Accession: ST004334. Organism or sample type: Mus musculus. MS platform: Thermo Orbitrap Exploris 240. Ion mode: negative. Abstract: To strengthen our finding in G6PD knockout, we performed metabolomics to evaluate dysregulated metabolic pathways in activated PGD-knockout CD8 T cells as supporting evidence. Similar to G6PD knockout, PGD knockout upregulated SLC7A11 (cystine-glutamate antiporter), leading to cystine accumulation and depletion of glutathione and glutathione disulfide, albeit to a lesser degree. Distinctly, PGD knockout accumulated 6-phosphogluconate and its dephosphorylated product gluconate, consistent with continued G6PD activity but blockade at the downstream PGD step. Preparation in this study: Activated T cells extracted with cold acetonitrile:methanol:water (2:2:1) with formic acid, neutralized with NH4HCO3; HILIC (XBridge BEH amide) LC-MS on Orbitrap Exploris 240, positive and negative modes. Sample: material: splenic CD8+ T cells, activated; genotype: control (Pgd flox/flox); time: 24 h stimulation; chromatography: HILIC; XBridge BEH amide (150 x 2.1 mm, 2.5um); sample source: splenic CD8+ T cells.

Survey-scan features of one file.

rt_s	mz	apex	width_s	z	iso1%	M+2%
432	246.914	3.6e4	9	-	-	-
433	112.986	3.9e5	22	-	-	-
433	125.900	3.1e5	20	-	-	-
433	157.123	1.0e5	41	-	-	-
433	143.108	6.0e4	42	-	-	-
433	129.092	3.9e4	39	-	-	-
433	144.067	3.7e4	12	-	-	-
435	94.981	6.3e5	5	-	-	-
435	131.010	1.4e5	14	-	-	-
435	179.038	7.0e4	34	-	-	-
435	243.062	4.2e4	11	-	-	-
437	112.052	7.1e5	11	1	2	-
437	98.025	7.1e5	11	1	3	-
437	155.002	2.0e5	32	-	-	-
437	119.017	2.0e5	16	-	-	-
437	171.139	1.6e5	41	-	-	-
437	113.025	1.3e5	19	1	13	5
437	131.035	1.3e5	26	-	-	-
437	129.019	6.3e4	14	-	-	-
439	139.985	1.0e5	15	-	-	-
441	171.832	7.1e5	11	-	-	-
441	244.031	8.2e4	19	-	-	-
441	227.202	8.0e4	43	-	-	-
442	121.030	4.1e5	16	-	-	-
442	265.075	2.4e5	36	1	8	11
442	161.046	6.7e4	23	-	-	-
442	198.892	5.1e4	18	-	-	-
444	217.003	1.0e5	23	-	-	-
444	156.991	3.5e4	28	-	-	-
445	199.170	1.4e5	40	1	11	-
445	281.055	8.9e4	16	1	10	33
445	234.976	8.4e4	27	-	-	-
445	176.826	8.3e4	17	-	-	-
445	242.967	7.1e4	23	-	-	-
445	239.970	4.9e4	27	-	-	-
445	207.051	4.7e4	22	-	-	-
445	429.628	4.6e4	42	-	-	-
445	185.155	4.3e4	44	-	-	-
445	173.831	4.2e4	19	-	-	-
445	201.026	4.1e4	23	-	-	-
447	123.902	3.7e5	13	-	-	-
447	99.006	1.4e5	23	-	-	-
447	116.973	9.6e4	18	-	-	-
447	180.926	7.9e4	20	-	-	-
447	129.019	7.7e4	25	-	-	-
447	85.030	7.5e4	32	-	-	-
447	246.898	4.8e4	14	-	-	-
449	94.981	7.4e5	22	-	-	-
449	172.958	2.2e5	23	-	-	-
449	177.040	1.2e5	51	-	-	-
449	240.970	1.2e5	22	-	-	-
449	188.939	9.8e4	12	-	-	-
449	245.078	9.2e4	13	1	7	-
449	154.947	4.8e4	33	-	-	-
449	228.932	4.6e4	11	-	-	-
449	204.913	3.8e4	14	-	-	-
450	119.035	1.6e5	27	-	-	-
450	196.994	9.7e4	52	-	-	-
450	240.036	4.3e4	27	-	-	-
450	244.965	4.1e4	25	-	-	-
450	116.929	3.7e4	37	-	-	-
450	194.906	3.5e4	54	-	-	-
452	71.014	8.9e4	16	-	-	-
453	168.836	4.8e5	13	-	-	-
453	76.970	7.8e4	14	-	-	-
453	227.690	5.7e4	12	-	-	-
453	239.060	3.7e4	25	-	-	-
455	73.030	1.0e5	15	-	-	-
456	187.048	6.9e4	9	-	-	-
456	219.011	6.8e4	16	-	-	-
456	136.863	6.7e4	6	-	-	-
456	276.970	3.6e4	16	-	-	-
458	179.019	1.6e5	14	-	-	-
458	324.086	1.1e5	22	1	19	37
458	239.040	7.9e4	13	-	-	-
458	348.128	5.3e4	18	-	-	-
458	236.977	5.0e4	16	-	-	-
459	214.995	2.9e5	13	1	4	35
459	193.013	2.5e5	10	-	-	-
459	337.063	2.3e5	10	1	10	-
459	97.004	1.8e5	14	-	-	-
459	114.031	8.9e4	12	-	-	-
459	395.020	8.8e4	12	-	-	-
459	359.043	7.4e4	10	-	-	-
459	245.043	7.2e4	21	-	-	-
459	272.954	5.5e4	14	-	-	-
459	181.072	5.2e4	32	-	-	-
459	299.012	4.3e4	10	-	-	-
459	381.025	3.9e4	12	-	-	-
460	121.030	3.8e5	9	-	-	-
460	195.010	8.8e4	12	-	-	-
460	315.081	7.2e4	10	-	-	-
460	284.983	7.0e4	16	-	-	-
460	351.056	6.0e4	10	-	-	-
460	532.107	5.1e4	16	1	29	-
460	641.091	4.7e4	36	-	-	-
460	242.014	4.2e4	16	-	-	-
460	269.050	4.0e4	10	-	-	-
460	220.032	4.0e4	12	-	-	-
460	140.010	3.9e4	12	-	-	-
460	274.951	3.8e4	15	-	-	-
460	158.034	3.6e4	13	-	-	-
462	188.045	5.9e5	10	-	-	-
463	112.986	4.3e5	6	-	-	-
463	136.863	1.0e5	21	-	-	-
463	149.046	4.9e4	31	-	-	-
465	123.902	3.9e5	10	-	-	-
466	168.836	4.2e5	9	-	-	-
466	202.987	4.2e4	21	-	-	-
468	172.958	1.7e5	31	-	-	-
468	180.926	8.7e4	19	-	-	-
468	119.947	5.5e4	23	-	-	-
468	105.019	3.5e4	28	-	-	-
469	188.052	1.4e5	13	-	-	-
469	74.962	4.9e4	21	-	-	-
470	170.833	7.3e5	13	-	-	-
470	168.836	4.7e5	18	-	-	-
470	127.001	1.6e5	36	-	-	-
472	116.973	7.4e4	25	-	-	-
472	186.049	5.9e4	6	-	-	-
472	270.942	3.7e4	25	-	-	-
473	174.829	1.4e5	33	-	-	-
473	159.023	1.2e5	31	1	13	-
473	159.066	3.9e4	44	-	-	-
475	129.017	9.8e4	43	-	-	-
475	436.952	7.3e4	19	-	-	-
475	146.983	5.4e4	23	-	-	-
475	187.034	4.4e4	37	-	-	-
475	190.051	4.4e4	10	-	-	-
475	294.904	3.6e4	21	-	-	-
476	172.832	7.8e4	28	-	-	-
476	228.932	7.8e4	22	-	-	-
476	117.056	4.3e4	21	-	-	-
477	227.690	2.2e5	12	-	-	-
477	204.971	6.9e4	23	-	-	-
477	204.913	6.3e4	26	-	-	-
479	188.939	1.2e5	24	-	-	-
479	84.991	7.9e4	49	-	-	-
479	246.898	6.0e4	21	-	-	-
479	328.151	5.1e4	9	-	-	-
479	182.923	3.5e4	18	-	-	-
480	121.051	1.1e5	21	-	-	-
481	190.052	5.1e4	10	-	-	-
481	287.036	4.6e4	42	-	-	-
481	165.022	4.4e4	20	-	-	-
483	188.052	2.5e5	13	-	-	-
483	140.986	8.2e4	56	-	-	-
483	283.068	4.6e4	13	-	-	-
484	227.693	4.6e5	15	-	-	-
484	222.016	1.2e5	20	-	-	-
484	167.056	8.9e4	19	-	-	-
484	235.119	5.9e4	57	-	-	-
484	89.010	4.9e4	9	-	-	-
484	89.045	4.2e4	17	-	-	-
484	223.046	3.5e4	24	-	-	-
485	218.072	3.7e5	11	1	7	23
485	89.018	8.8e4	12	-	-	-
485	89.017	6.5e4	25	-	-	-
485	89.004	5.9e4	17	-	-	-
485	88.980	4.7e4	13	-	-	-
485	293.176	4.5e4	13	-	-	-
485	479.048	4.3e4	19	-	-	-
485	329.094	3.8e4	24	-	-	-
485	277.854	3.6e4	19	-	-	-
486	223.798	1.6e5	67	-	-	-
486	273.066	1.1e5	24	-	-	-
486	179.955	8.7e4	19	-	-	-
486	409.060	8.4e4	21	1	22	-
486	287.990	7.6e4	18	-	-	-
486	162.042	5.5e4	15	-	-	-
486	102.957	5.5e4	24	-	-	-
486	197.004	3.6e4	22	-	-	-
487	187.047	4.4e5	18	-	-	-
487	221.801	1.6e5	44	-	-	-
487	431.042	8.5e4	16	-	-	-
487	223.009	7.1e4	15	-	-	-
487	190.955	6.1e4	21	-	-	-
487	147.066	5.5e4	20	-	-	-
487	341.035	4.9e4	9	-	-	-
487	201.054	4.8e4	20	-	-	-
487	191.038	4.4e4	18	-	-	-
487	115.004	3.7e4	21	-	-	-
487	158.082	3.5e4	12	-	-	-
488	91.004	5.9e5	25	-	-	-
488	293.034	2.5e5	15	-	-	-
488	115.021	1.8e5	20	-	-	-
488	136.863	1.3e5	12	-	-	-
488	192.998	9.3e4	19	-	-	-
488	225.796	8.7e4	67	-	-	-
488	231.028	6.5e4	20	-	-	-
488	86.025	5.1e4	8	-	-	-
488	89.941	5.1e4	20	-	-	-
488	114.025	5.1e4	15	-	-	-
488	395.065	4.9e4	21	-	-	-
488	217.034	4.4e4	21	-	-	-
489	71.014	3.2e5	15	-	-	-
489	288.986	2.4e5	16	-	-	-
489	270.975	2.1e5	20	-	-	-
489	125.900	1.9e5	70	-	-	-
489	298.990	1.4e5	15	-	-	-
